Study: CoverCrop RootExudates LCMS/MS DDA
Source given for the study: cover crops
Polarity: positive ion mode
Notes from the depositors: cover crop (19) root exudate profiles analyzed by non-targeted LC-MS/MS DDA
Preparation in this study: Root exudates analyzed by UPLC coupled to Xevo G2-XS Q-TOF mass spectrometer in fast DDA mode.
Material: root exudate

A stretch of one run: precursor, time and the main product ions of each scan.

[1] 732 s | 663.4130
663.418|100
379.813|12
118.979|8
419.341|5
326.213|4
635.405|4
447.422|4
562.378|3
582.957|3
606.902|3
237.173|3
383.209|3
646.442|3
647.441|3
539.109|3
137.092|2
169.046|2
495.257|2

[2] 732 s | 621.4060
621.414|100
175.043|7
524.422|7
191.029|7
380.211|7
483.920|6
507.243|6
115.077|6
247.214|6
306.936|6
543.560|6
599.827|5
505.317|5
584.886|5
184.070|5
281.849|5
363.922|5
541.313|5

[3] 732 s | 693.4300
309.283|100
311.299|22
286.988|18
573.418|17
657.321|16
231.164|13
367.153|13
521.346|13
633.452|13
385.221|12
389.108|12
474.311|12
112.090|11
671.441|11
131.080|11
216.129|11
375.010|11
675.273|11

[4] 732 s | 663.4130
365.822|100
113.068|60
308.000|42
607.406|36
636.393|31
288.689|30
530.948|30
400.845|28
619.385|28
634.956|28
131.068|26
459.280|23
252.201|22
295.050|22
402.988|22
560.898|22

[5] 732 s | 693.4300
311.303|100
233.163|29
311.285|29
653.789|28
140.109|24
273.107|24
275.007|23
305.093|23
622.505|22
403.165|20
565.767|20
309.296|16
353.120|16
490.762|16
533.844|16
607.933|16
389.258|16
663.922|16

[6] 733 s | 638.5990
283.264|100
311.292|67
311.307|36
312.307|25
101.063|22
101.057|16
526.185|14
178.936|10
312.941|9
586.845|9
312.315|8
451.143|8
551.387|8
574.249|8
216.138|7
538.365|7
345.118|7
436.375|6

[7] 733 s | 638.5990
283.264|100
327.145|66
312.298|46
311.294|36
620.644|31
233.135|17
231.103|11
339.130|11
621.407|11
511.367|10
315.014|9
383.206|9
227.198|9
284.260|8
339.337|8
620.349|8
263.197|8
283.314|8

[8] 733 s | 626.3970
260.136|100
266.940|80
380.082|67
582.214|67
487.301|58
542.348|49
80.053|47
296.796|44
330.795|44
359.223|44
489.300|44
606.403|44
247.023|42
598.357|42
304.151|40
314.026|40
476.413|40
490.941|40

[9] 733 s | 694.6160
309.280|100
311.296|50
323.010|18
137.104|13
117.090|11
286.167|11
667.413|11
287.157|10
567.966|10
672.885|10
486.355|9
170.077|8
177.087|8
187.103|8
242.176|8
654.263|8
310.110|8
312.289|8

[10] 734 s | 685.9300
685.928|100
479.827|23
319.162|20
601.021|14
570.079|13
484.053|12
250.171|12
663.928|12
222.061|11
131.069|11
656.971|10
418.837|10
442.297|9
173.119|9
226.170|9
337.126|9
395.109|9
518.290|9

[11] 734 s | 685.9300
685.938|100
676.924|30
431.087|25
287.134|18
518.351|16
59.054|12
114.108|12
459.360|12
573.050|12
175.143|11
358.903|10
371.821|10
591.743|10
115.070|10
163.003|10
325.219|10
355.060|10
408.499|10

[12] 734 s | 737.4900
737.491|100
523.341|21
702.515|9
674.459|7
724.495|7
560.182|7
582.052|7
488.979|6
718.063|6
689.394|6
701.654|5
328.950|5
480.205|5
590.844|5
184.093|5
285.124|5
508.143|5
578.967|5

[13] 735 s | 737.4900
194.127|100
287.129|34
652.100|32
640.227|28
653.943|24
671.383|24
429.131|22
729.449|22
335.971|21
474.835|21
164.005|20
186.853|20
187.093|20
365.102|20
497.114|20
522.191|20
566.793|20
680.926|20

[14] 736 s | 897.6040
897.598|100
59.054|10
670.466|5
224.124|4
237.143|4
880.496|4
853.182|4

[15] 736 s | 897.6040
897.591|100
859.537|6
815.760|6
339.043|5
856.999|4
518.960|4
815.417|4
494.936|4
495.239|3

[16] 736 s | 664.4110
580.382|100
309.278|84
351.895|80
309.291|74
511.037|73
147.118|67
153.165|64
604.357|60
646.136|49
466.346|47
624.243|47
631.417|47
117.052|44
274.894|44
312.303|44
321.225|44
166.195|42
376.903|42

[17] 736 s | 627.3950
627.388|100
293.170|45
302.189|31
415.258|26
303.172|23
482.360|23
335.318|18
123.948|16
398.165|15
133.089|14
445.293|14
490.239|14
306.155|13
157.084|12
363.233|12
110.059|11
351.204|11
407.725|11

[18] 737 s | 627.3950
415.270|100
144.093|81
101.064|72
177.108|61
409.201|60
474.303|53
534.272|51
619.365|49
345.256|47
266.175|46
241.008|44
476.323|42
227.201|40
586.323|39
233.176|35
339.797|35
398.913|32
415.251|32

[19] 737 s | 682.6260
311.296|100
297.275|35
403.737|32
311.311|27
312.308|27
297.287|20
585.502|14
435.007|13
656.325|12
129.090|12
642.965|12
186.123|11
635.432|11
291.211|10
320.046|10
193.035|9
506.961|9
646.494|9

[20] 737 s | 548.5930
210.096|100
235.219|100
255.254|85
338.300|80
424.332|57
503.317|57
340.963|54
488.163|54
377.153|50
175.134|46
325.892|46
249.138|43
531.393|43
411.280|41
419.127|41
319.145|39
342.219|39
403.314|39

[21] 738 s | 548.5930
286.134|100
306.148|92
291.255|84
266.138|68
507.057|65
401.258|62
56.078|57
215.170|57
211.094|51
212.088|51
431.311|51
201.165|49
324.152|49
502.492|49

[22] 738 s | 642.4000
642.400|100
204.170|41
557.909|36
159.142|12
157.129|10
519.145|10
59.048|9
117.090|8
409.312|8
582.227|7
245.113|6
331.247|6
397.274|6
579.366|6
580.440|6
624.509|6
372.121|6
495.287|6

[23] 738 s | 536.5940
501.489|100
219.147|85
455.288|71
171.000|67
336.043|62
294.912|58
251.872|54
271.917|50
425.209|50
437.292|50
159.115|48
329.152|42
347.138|42
365.282|42
187.143|38
217.830|38
275.057|38
414.812|38

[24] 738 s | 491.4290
154.124|100
171.149|38
171.158|16
155.130|12
473.262|6
238.179|5
81.068|5
153.145|5
137.102|5
451.259|5
177.083|4
207.102|4
345.163|4
433.234|4
241.215|4
277.175|4
192.945|4
200.131|4

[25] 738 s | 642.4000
612.922|100
612.394|51
351.222|47
131.068|31
241.154|31
254.244|30
179.148|29
246.121|28
291.220|28
603.306|28
351.733|27
555.287|27
495.802|26
295.087|24
390.270|24
597.174|24
175.133|22
288.877|22

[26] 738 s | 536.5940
225.191|100
528.583|100
338.234|88
319.224|82
514.336|79
337.223|77
496.289|77
286.145|71
513.550|71
97.066|68
144.993|65
316.130|59
317.213|59
335.214|59
367.232|59
449.269|59
497.207|59
179.059|53

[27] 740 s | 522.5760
151.146|100
449.301|79
481.340|73
289.209|70
321.156|70
203.086|64
438.765|61
481.278|61
90.067|55
174.100|55
426.999|55
463.307|55

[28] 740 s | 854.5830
223.006|100
233.183|94
475.186|75
675.141|72
603.420|69
739.072|67
645.377|61
572.978|53
115.122|50
192.071|50
223.065|50
228.208|50
387.231|50

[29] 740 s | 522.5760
387.254|100
308.190|94
500.280|78
354.201|75
156.950|72
195.975|67
445.246|67
513.925|67
499.339|64
505.314|58
161.884|56
252.124|56
276.096|56
421.311|56
125.093|53
340.879|53
480.273|50
481.275|50

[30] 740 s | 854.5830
854.591|100
623.405|18
377.078|10
817.517|9
851.590|8
676.671|8
486.867|7
847.534|7
384.219|6
594.274|6
795.468|6
164.917|6
672.585|6
688.370|6
277.057|6
553.440|6
773.078|5
